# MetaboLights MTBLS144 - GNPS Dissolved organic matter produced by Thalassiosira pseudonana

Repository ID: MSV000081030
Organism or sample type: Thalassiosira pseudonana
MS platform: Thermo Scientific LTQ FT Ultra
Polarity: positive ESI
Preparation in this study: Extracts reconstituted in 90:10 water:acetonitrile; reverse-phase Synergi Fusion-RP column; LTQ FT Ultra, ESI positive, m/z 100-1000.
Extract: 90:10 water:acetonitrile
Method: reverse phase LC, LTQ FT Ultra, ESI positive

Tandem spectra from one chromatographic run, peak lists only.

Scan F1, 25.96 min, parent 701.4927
348.126   5, 365.449   4, 443.318   5, 457.276   13,
458.202   8, 461.514   4, 474.261   6, 475.413   12,
476.246   8, 493.153   5, 501.442   10, 518.252   9,
532.386   6, 540.387   8, 558.264   5, 559.240   7,
574.462   19, 575.471   7, 591.438   30, 592.502   11,
600.558   6, 603.448   4, 617.344   7, 639.515   10,
654.715   4, 655.457   8, 656.579   10, 657.411   43,
658.405   17, 659.378   9, 665.375   39, 666.479   16,
681.534   4, 682.551   5, 683.397   100, 684.428   24

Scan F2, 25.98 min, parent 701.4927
334.158   2, 365.196   3, 433.357   4, 439.260   4,
443.277   3, 457.205   7, 458.199   2, 474.366   3,
475.374   4, 501.266   3, 518.193   4, 540.266   2,
541.343   3, 546.454   3, 557.594   3, 564.834   3,
573.423   4, 574.405   7, 591.472   18, 602.232   3,
617.457   3, 619.493   3, 632.779   2, 639.427   5,
640.418   3, 641.233   5, 655.418   4, 656.220   5,
657.469   23, 658.445   5, 665.356   30, 666.454   10,
673.571   3, 683.431   39, 684.413   9, 701.491   100

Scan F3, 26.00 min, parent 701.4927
348.152   12, 419.468   8, 431.203   11, 439.499   8,
447.205   6, 457.335   21, 458.337   11, 475.206   19,
489.250   6, 518.357   21, 529.301   6, 559.410   6,
574.396   18, 575.574   6, 584.294   6, 591.351   26,
592.390   8, 600.270   14, 602.282   6, 617.299   14,
632.591   11, 640.390   12, 641.329   7, 642.395   7,
654.441   6, 654.997   8, 655.531   18, 656.447   9,
657.467   47, 658.474   23, 659.595   8, 665.312   49,
666.511   25, 681.378   6, 683.436   100, 684.323   13

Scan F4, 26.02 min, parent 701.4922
385.162   9, 391.234   7, 419.133   9, 457.276   27,
458.384   11, 474.384   7, 475.374   13, 493.412   10,
501.291   8, 518.320   13, 540.448   9, 542.468   12,
543.264   6, 558.170   6, 573.212   11, 574.306   13,
575.478   8, 586.757   10, 591.398   31, 592.415   11,
599.355   9, 602.332   8, 617.637   8, 639.367   9,
640.581   7, 654.307   9, 655.170   18, 656.038   18,
657.454   55, 658.457   35, 659.638   13, 665.477   71,
666.496   22, 667.587   10, 683.382   100, 684.449   26

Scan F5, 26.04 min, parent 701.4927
419.262   9, 420.111   8, 431.126   7, 457.303   25,
458.293   8, 461.293   6, 474.245   11, 475.483   11,
501.343   6, 518.345   9, 532.450   13, 541.452   9,
558.186   10, 559.362   6, 573.334   6, 574.386   18,
575.520   6, 591.386   44, 592.449   11, 600.416   9,
617.477   7, 639.391   29, 641.526   6, 654.622   8,
655.385   15, 656.165   10, 657.435   63, 658.462   27,
659.465   6, 660.787   6, 665.431   76, 666.483   37,
667.299   11, 683.409   100, 684.446   12, 685.333   7

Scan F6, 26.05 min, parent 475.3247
317.038   21, 318.164   10, 329.248   4, 339.037   28,
348.158   8, 365.169   17, 366.106   6, 406.938   47,
407.879   10, 414.167   27, 415.252   10, 416.057   13,
417.137   100, 419.226   5, 429.056   14, 430.031   5,
431.225   15, 432.228   34, 433.286   23, 439.381   11,
440.444   5, 457.341   32, 458.320   6, 473.441   7

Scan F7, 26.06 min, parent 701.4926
348.394   5, 365.295   5, 419.430   6, 420.395   6,
439.486   5, 457.282   24, 458.239   10, 474.305   5,
475.356   11, 476.174   7, 501.317   7, 518.427   5,
532.367   9, 541.237   6, 564.328   4, 565.023   5,
574.492   9, 591.336   27, 592.281   11, 600.483   6,
617.540   7, 619.382   4, 639.432   19, 641.379   6,
654.828   7, 655.406   11, 656.335   10, 657.435   55,
658.511   18, 659.638   5, 665.391   50, 666.365   12,
667.426   6, 681.329   6, 683.409   100, 684.403   14

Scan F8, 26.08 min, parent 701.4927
321.388   6, 348.293   6, 365.334   6, 385.139   6,
414.366   7, 419.227   13, 457.233   15, 458.222   15,
474.364   7, 475.354   11, 476.299   5, 502.165   6,
518.180   7, 532.448   6, 540.568   8, 541.747   6,
564.326   6, 574.333   16, 591.453   28, 592.390   10,
600.510   7, 602.510   8, 639.481   17, 641.566   6,
653.798   7, 654.725   14, 655.564   6, 656.352   15,
657.412   43, 658.422   26, 659.554   8, 665.405   69,
666.297   20, 667.499   6, 683.397   100, 684.336   21

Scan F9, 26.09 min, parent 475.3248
174.005   5, 317.258   15, 339.167   19, 345.127   4,
347.098   10, 348.041   6, 362.118   6, 365.256   25,
391.023   7, 406.994   44, 407.756   5, 414.242   25,
415.264   13, 416.204   7, 417.084   100, 431.208   30,
432.134   21, 433.395   21, 439.294   18, 440.321   6,
457.347   28, 458.146   7

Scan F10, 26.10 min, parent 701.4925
334.065   5, 401.359   4, 431.282   8, 457.360   12,
458.297   4, 461.379   4, 474.240   5, 475.217   10,
501.345   6, 518.446   5, 532.425   7, 540.258   5,
541.268   7, 542.164   4, 557.206   4, 564.507   4,
573.395   9, 574.351   12, 591.535   31, 617.353   7,
618.429   7, 632.729   5, 639.645   6, 640.474   5,
648.693   5, 654.199   4, 654.725   6, 655.585   14,
656.494   6, 657.507   49, 658.383   13, 659.408   11,
665.362   56, 666.460   23, 683.452   100, 684.458   15

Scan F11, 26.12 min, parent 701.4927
385.011   9, 431.486   8, 439.215   5, 456.500   5,
457.335   16, 458.346   11, 474.352   8, 475.439   11,
503.204   6, 518.300   14, 519.387   7, 530.572   5,
532.437   14, 541.600   8, 542.419   5, 557.478   5,
559.454   6, 574.346   17, 591.434   27, 592.483   10,
601.316   5, 632.034   5, 633.778   5, 639.472   12,
640.384   6, 654.317   6, 655.118   9, 655.693   6,
656.424   18, 657.475   72, 658.486   28, 659.432   6,
665.350   65, 666.408   34, 683.454   100, 684.461   17

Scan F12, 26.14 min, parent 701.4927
365.349   7, 385.241   5, 419.274   7, 457.369   26,
458.310   5, 474.326   9, 475.229   10, 497.075   6,
516.436   5, 518.337   5, 532.244   7, 540.312   4,
541.327   6, 558.399   8, 559.335   6, 564.544   6,
565.085   5, 574.420   13, 576.556   4, 591.285   14,
592.235   11, 600.400   5, 602.489   7, 617.277   8,
639.512   9, 640.427   8, 655.161   11, 656.405   8,
657.381   49, 658.486   24, 659.424   11, 664.334   5,
665.409   55, 666.407   20, 683.410   100, 684.405   14

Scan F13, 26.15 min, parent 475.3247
317.084   12, 339.141   29, 361.368   9, 365.209   24,
377.359   5, 406.958   66, 407.774   10, 414.237   32,
415.047   13, 417.114   100, 431.374   21, 432.318   23,
433.256   29, 439.390   27, 440.314   5, 457.215   28,
458.087   5

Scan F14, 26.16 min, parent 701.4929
401.238   5, 414.455   6, 419.375   5, 431.236   12,
457.334   22, 474.390   7, 475.242   7, 476.147   7,
493.306   7, 501.323   6, 518.390   5, 532.490   10,
540.503   6, 558.449   6, 559.390   8, 573.332   9,
574.280   10, 575.347   8, 591.325   34, 592.323   13,
600.418   5, 617.381   13, 632.311   5, 632.851   7,
639.329   13, 654.520   9, 655.469   12, 656.351   8,
657.437   51, 658.565   18, 659.556   8, 665.388   66,
666.496   15, 667.355   7, 683.415   100, 684.537   11

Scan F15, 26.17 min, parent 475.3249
317.081   10, 318.167   4, 339.235   9, 363.061   4,
365.452   12, 374.282   5, 407.002   47, 408.081   4,
414.187   23, 415.294   8, 416.159   13, 417.170   100,
419.103   6, 428.995   8, 430.217   4, 431.270   13,
432.239   21, 433.264   28, 439.056   21, 440.253   7,
446.146   7, 457.235   23

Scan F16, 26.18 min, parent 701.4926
305.057   5, 348.201   6, 415.332   8, 419.203   6,
431.263   6, 433.273   5, 457.178   20, 458.467   7,
474.254   10, 475.284   13, 476.238   9, 493.322   7,
532.422   15, 541.404   8, 546.342   8, 557.418   8,
574.280   18, 591.263   20, 592.184   8, 600.275   5,
602.459   6, 618.340   7, 639.357   12, 640.308   10,
654.173   6, 654.741   6, 655.317   13, 656.275   11,
657.422   45, 658.432   17, 659.524   12, 664.901   10,
665.467   46, 666.384   31, 683.387   100, 684.544   22

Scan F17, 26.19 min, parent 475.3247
201.159   4, 263.180   5, 317.130   19, 339.149   15,
365.284   12, 366.298   3, 406.130   13, 407.057   31,
407.921   3, 414.162   19, 415.166   10, 416.028   4,
417.110   100, 418.931   7, 428.223   4, 429.103   5,
430.084   4, 431.281   11, 432.263   23, 433.221   30,
439.240   12, 457.306   19

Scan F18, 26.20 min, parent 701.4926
419.364   7, 457.323   15, 458.288   9, 474.390   9,
475.294   17, 493.203   9, 518.416   9, 532.353   4,
541.475   6, 557.421   8, 559.431   5, 572.545   4,
573.326   5, 574.329   8, 584.505   7, 585.439   5,
591.322   23, 592.516   7, 602.323   8, 617.511   6,
633.297   4, 639.365   18, 640.134   7, 647.485   5,
655.565   14, 656.296   12, 656.816   5, 657.477   51,
658.480   16, 659.385   8, 660.670   4, 665.457   64,
666.451   26, 681.353   7, 683.417   100, 684.475   19

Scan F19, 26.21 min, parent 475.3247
317.111   16, 318.108   10, 321.702   3, 323.097   4,
339.211   17, 347.305   4, 359.324   3, 365.334   12,
406.078   4, 406.990   40, 413.223   3, 414.297   19,
415.130   7, 416.026   8, 417.137   100, 431.338   5,
431.991   13, 433.341   13, 439.240   10, 456.937   5,
457.495   11, 458.449   6

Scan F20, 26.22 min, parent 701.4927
365.204   7, 419.315   7, 431.408   10, 457.479   10,
458.350   6, 474.305   14, 475.154   15, 519.419   5,
532.320   6, 541.264   7, 558.404   7, 565.924   5,
573.504   9, 574.343   16, 575.318   5, 576.277   5,
585.266   6, 591.327   34, 592.442   7, 602.197   5,
603.481   7, 617.423   8, 639.440   16, 640.574   5,
641.493   9, 643.290   6, 653.989   5, 655.647   5,
656.463   6, 657.464   57, 658.464   24, 659.392   10,
665.395   49, 666.457   23, 683.471   100, 684.594   22

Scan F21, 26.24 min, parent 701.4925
348.315   5, 419.261   6, 431.311   5, 457.383   21,
458.374   10, 474.287   12, 475.355   11, 476.313   7,
501.419   5, 518.392   9, 532.308   8, 541.292   14,
559.323   6, 572.204   5, 573.236   10, 574.404   18,
591.372   34, 592.356   12, 600.573   9, 602.457   6,
603.435   5, 617.471   10, 631.554   5, 632.780   5,
639.511   17, 640.342   8, 655.252   22, 656.682   15,
657.502   67, 658.367   24, 659.503   11, 665.482   71,
666.446   26, 673.521   7, 683.382   100, 684.415   19

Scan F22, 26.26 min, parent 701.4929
419.403   10, 420.417   5, 433.309   5, 457.276   12,
458.329   9, 474.279   7, 475.253   14, 476.106   8,
501.354   7, 541.207   6, 546.459   7, 556.251   5,
557.525   6, 564.723   5, 573.411   6, 574.378   11,
591.457   37, 592.475   9, 600.262   6, 602.466   5,
617.321   10, 632.701   6, 639.405   14, 640.311   14,
641.544   9, 654.270   6, 655.263   15, 656.041   7,
656.640   7, 657.544   48, 658.448   18, 665.299   62,
666.512   19, 681.371   9, 683.382   100, 684.421   16

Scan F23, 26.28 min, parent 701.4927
348.196   5, 419.321   10, 431.247   8, 439.353   5,
457.225   19, 474.412   14, 475.289   12, 493.307   6,
518.420   9, 532.247   6, 540.326   7, 541.390   11,
574.385   20, 575.428   8, 591.477   25, 592.528   8,
602.299   6, 617.367   15, 618.298   7, 632.737   12,
639.366   17, 640.478   16, 641.478   11, 654.644   9,
655.472   18, 656.356   14, 657.436   56, 658.415   18,
659.418   9, 664.371   5, 665.338   73, 666.439   30,
667.610   6, 681.514   8, 683.426   100, 684.336   22

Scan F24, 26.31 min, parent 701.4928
365.283   5, 390.218   4, 419.374   5, 420.346   5,
457.252   18, 458.365   5, 461.277   5, 474.339   9,
493.361   6, 501.358   5, 518.284   4, 532.345   6,
540.451   6, 541.351   7, 556.341   4, 558.312   5,
573.494   8, 574.516   8, 591.361   20, 592.385   5,
617.437   10, 632.934   5, 639.440   12, 640.559   9,
654.702   4, 655.422   11, 656.404   7, 657.439   37,
658.443   19, 659.330   7, 664.863   6, 665.484   43,
666.389   20, 681.529   5, 683.487   100, 684.567   10

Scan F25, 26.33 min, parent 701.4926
334.171   6, 348.184   7, 391.267   6, 401.216   7,
419.099   6, 431.311   6, 457.254   31, 458.324   7,
474.229   8, 475.271   15, 476.302   6, 501.206   10,
518.383   6, 532.333   9, 558.302   8, 559.384   6,
573.656   6, 574.414   20, 575.265   10, 591.437   29,
592.582   6, 617.465   6, 639.313   11, 640.529   15,
641.427   7, 654.459   6, 655.402   20, 656.427   9,
657.439   63, 658.410   32, 659.562   15, 665.412   84,
666.412   36, 667.577   7, 683.445   100, 684.411   17

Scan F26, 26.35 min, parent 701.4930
365.328   4, 401.296   3, 419.202   5, 431.274   4,
457.392   10, 458.252   5, 474.445   7, 475.238   5,
476.342   3, 493.313   3, 518.235   4, 532.539   4,
541.360   5, 557.425   4, 573.474   6, 574.537   9,
584.330   3, 586.459   3, 591.301   12, 592.280   6,
617.233   6, 639.500   9, 641.344   3, 654.774   4,
655.543   4, 656.404   10, 657.448   26, 658.505   9,
659.435   3, 665.414   29, 666.464   10, 667.474   4,
681.413   5, 683.401   49, 684.432   10, 701.487   100

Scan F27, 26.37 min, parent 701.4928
348.283   5, 365.310   5, 448.385   7, 457.171   19,
458.248   9, 474.376   16, 475.276   12, 518.456   8,
532.400   8, 541.376   8, 542.230   5, 558.562   10,
559.471   5, 560.282   5, 564.791   11, 573.413   10,
574.363   20, 575.587   7, 586.464   5, 591.413   29,
592.495   9, 602.452   8, 639.463   16, 640.404   7,
655.012   6, 656.471   8, 657.450   41, 658.488   30,
659.508   8, 665.319   50, 665.862   5, 666.457   23,
681.243   5, 682.024   6, 683.457   100, 684.332   13

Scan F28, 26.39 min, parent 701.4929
347.989   6, 365.312   8, 431.352   8, 457.249   25,
458.311   7, 474.179   11, 475.229   13, 476.349   6,
501.269   7, 518.322   7, 532.397   9, 540.227   6,
542.386   6, 573.429   11, 574.399   10, 575.381   7,
591.410   21, 592.570   8, 599.535   7, 602.305   5,
617.313   5, 639.401   12, 640.474   13, 641.221   7,
654.744   5, 655.389   11, 656.373   14, 657.464   56,
658.479   24, 659.406   9, 665.355   57, 666.469   25,
681.395   7, 682.470   6, 683.427   100, 684.457   23

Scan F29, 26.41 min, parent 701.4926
376.295   5, 419.203   9, 431.347   8, 433.179   5,
457.190   22, 474.248   11, 475.284   17, 476.345   5,
503.310   5, 518.368   7, 541.456   7, 558.228   8,
574.422   15, 584.483   5, 591.488   30, 592.326   5,
602.392   6, 617.329   5, 632.952   6, 639.526   16,
640.399   13, 641.445   6, 654.319   7, 655.369   13,
656.175   5, 656.731   6, 657.343   45, 658.465   24,
659.362   9, 665.376   64, 666.405   23, 667.259   8,
673.373   5, 682.506   5, 683.408   100, 684.460   26

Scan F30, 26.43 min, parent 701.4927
348.389   8, 365.425   10, 390.302   5, 431.345   6,
457.325   25, 474.271   5, 475.367   15, 493.248   5,
501.305   12, 532.106   7, 540.322   5, 541.375   6,
544.303   7, 558.226   7, 564.754   6, 573.361   10,
574.424   21, 575.277   5, 584.571   6, 591.368   24,
592.428   9, 600.293   5, 617.452   10, 639.368   13,
640.400   9, 641.525   5, 642.384   6, 655.206   18,
656.507   13, 657.428   48, 658.535   14, 659.351   9,
665.413   54, 666.382   26, 683.351   100, 684.489   18

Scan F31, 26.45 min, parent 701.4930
348.219   5, 365.346   5, 419.198   5, 431.370   5,
444.916   9, 457.255   27, 458.351   8, 474.353   5,
475.280   17, 493.375   6, 518.403   10, 532.347   5,
541.538   6, 573.351   7, 574.387   16, 575.419   7,
591.392   27, 592.302   4, 600.475   6, 601.476   6,
603.463   4, 617.354   7, 632.597   7, 639.405   21,
640.584   10, 654.854   6, 655.430   8, 656.383   9,
657.417   50, 658.464   17, 659.476   6, 665.397   54,
666.459   27, 682.466   7, 683.456   100, 684.325   15

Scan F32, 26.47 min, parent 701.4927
348.016   5, 419.162   6, 431.111   4, 433.415   5,
457.326   15, 458.205   12, 473.281   4, 474.396   8,
475.397   9, 492.499   4, 518.452   7, 532.452   5,
557.408   5, 564.700   4, 572.546   5, 573.482   10,
574.503   16, 591.403   24, 592.334   12, 601.365   5,
602.319   7, 617.329   9, 632.664   5, 639.330   12,
640.392   13, 655.547   9, 656.463   13, 657.567   48,
658.395   17, 659.532   6, 665.362   51, 666.444   21,
667.381   5, 683.459   100, 684.310   19, 685.573   4

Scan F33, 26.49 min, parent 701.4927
348.224   4, 365.160   7, 377.292   4, 419.332   5,
447.260   4, 457.276   16, 458.327   8, 474.366   12,
475.357   13, 493.211   5, 501.426   5, 515.574   4,
518.299   6, 532.340   6, 541.512   4, 560.548   4,
564.682   6, 573.375   10, 574.380   14, 591.464   17,
592.507   5, 600.304   4, 617.436   7, 632.873   7,
639.443   9, 640.442   6, 654.080   4, 655.222   9,
656.468   7, 657.485   42, 658.437   9, 659.319   9,
665.351   60, 666.384   33, 683.473   100, 684.501   17

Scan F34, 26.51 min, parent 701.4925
348.182   4, 365.287   7, 419.366   6, 457.186   14,
458.317   6, 474.206   10, 475.356   12, 518.384   5,
532.300   7, 541.272   7, 545.284   4, 546.365   3,
558.466   5, 564.844   5, 573.317   7, 574.388   12,
585.562   4, 591.408   24, 592.387   9, 600.467   5,
601.282   6, 602.609   4, 633.068   4, 639.486   11,
640.388   6, 641.426   6, 655.313   13, 656.383   9,
657.445   36, 658.444   23, 659.473   8, 665.419   49,
666.341   24, 681.338   4, 683.439   100, 684.423   13

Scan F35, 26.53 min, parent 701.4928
376.317   4, 419.431   5, 457.292   17, 458.398   7,
461.423   4, 474.295   8, 475.311   9, 518.353   4,
532.412   11, 533.390   4, 540.396   5, 541.227   8,
558.354   4, 562.746   4, 564.418   5, 573.372   10,
574.258   6, 575.533   4, 591.292   26, 592.544   7,
600.342   7, 601.283   4, 632.970   5, 639.287   13,
640.507   5, 655.381   6, 656.363   11, 657.498   46,
658.364   15, 659.661   5, 663.452   4, 665.433   53,
666.375   24, 681.187   5, 683.467   100, 684.573   21

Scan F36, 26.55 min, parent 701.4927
348.280   4, 419.099   5, 431.343   7, 433.297   5,
457.274   23, 458.401   6, 474.282   10, 475.446   7,
501.298   7, 518.480   7, 532.335   9, 540.258   5,
557.360   5, 558.397   5, 559.293   6, 574.380   16,
585.334   7, 591.398   26, 592.311   8, 617.464   7,
639.546   19, 640.360   7, 641.419   9, 654.452   5,
655.421   16, 656.381   8, 657.431   63, 658.511   22,
659.425   11, 664.978   6, 665.522   50, 666.414   20,
667.485   6, 681.383   8, 683.442   100, 684.513   16

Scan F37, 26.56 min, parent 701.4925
365.394   6, 401.319   4, 419.445   5, 428.822   4,
457.346   23, 458.377   10, 463.254   5, 474.312   8,
475.347   16, 476.279   4, 492.553   5, 518.283   7,
532.329   10, 540.473   5, 541.225   5, 546.382   9,
558.358   6, 564.935   4, 572.545   6, 573.384   11,
574.431   14, 575.248   6, 591.454   28, 592.531   4,
602.496   6, 639.323   13, 640.356   5, 655.255   16,
656.392   11, 657.412   47, 658.436   26, 659.329   8,
665.423   62, 666.322   31, 683.431   100, 684.395   20

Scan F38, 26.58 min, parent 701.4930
402.359   4, 419.194   7, 432.371   5, 439.358   4,
457.297   14, 458.423   4, 459.489   5, 474.324   6,
475.393   9, 476.345   4, 493.369   6, 501.365   7,
518.323   9, 542.355   4, 559.357   4, 564.809   5,
573.459   8, 574.454   13, 575.465   5, 591.400   19,
592.422   8, 617.392   9, 632.952   4, 639.448   8,
640.462   12, 641.348   5, 655.320   11, 656.348   13,
657.425   35, 658.545   24, 659.408   5, 665.454   58,
666.504   15, 667.489   6, 683.434   100, 684.429   14

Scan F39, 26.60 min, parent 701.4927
348.254   8, 431.282   13, 457.337   22, 475.273   9,
489.240   5, 493.461   5, 501.285   6, 518.273   14,
532.470   6, 540.214   6, 541.558   11, 544.304   7,
546.340   5, 557.788   5, 573.265   7, 574.150   13,
575.395   5, 587.326   5, 591.316   33, 592.323   9,
617.506   8, 621.324   4, 632.780   6, 639.484   18,
640.432   11, 641.595   6, 655.594   16, 656.466   11,
657.415   58, 658.427   19, 659.281   4, 665.361   56,
666.411   25, 681.532   7, 683.518   100, 684.614   13

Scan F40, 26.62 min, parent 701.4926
348.235   6, 365.293   7, 401.401   6, 457.336   15,
472.150   5, 474.292   7, 475.218   12, 476.389   7,
490.583   4, 502.273   5, 518.302   5, 532.298   5,
541.294   6, 558.470   5, 573.517   8, 574.412   18,
575.390   7, 585.306   6, 591.423   28, 592.537   7,
601.336   5, 617.392   8, 618.307   6, 639.399   10,
640.352   7, 641.255   8, 655.480   9, 656.382   9,
657.524   56, 658.367   16, 659.489   13, 665.324   48,
666.432   22, 682.687   5, 683.490   100, 684.431   16
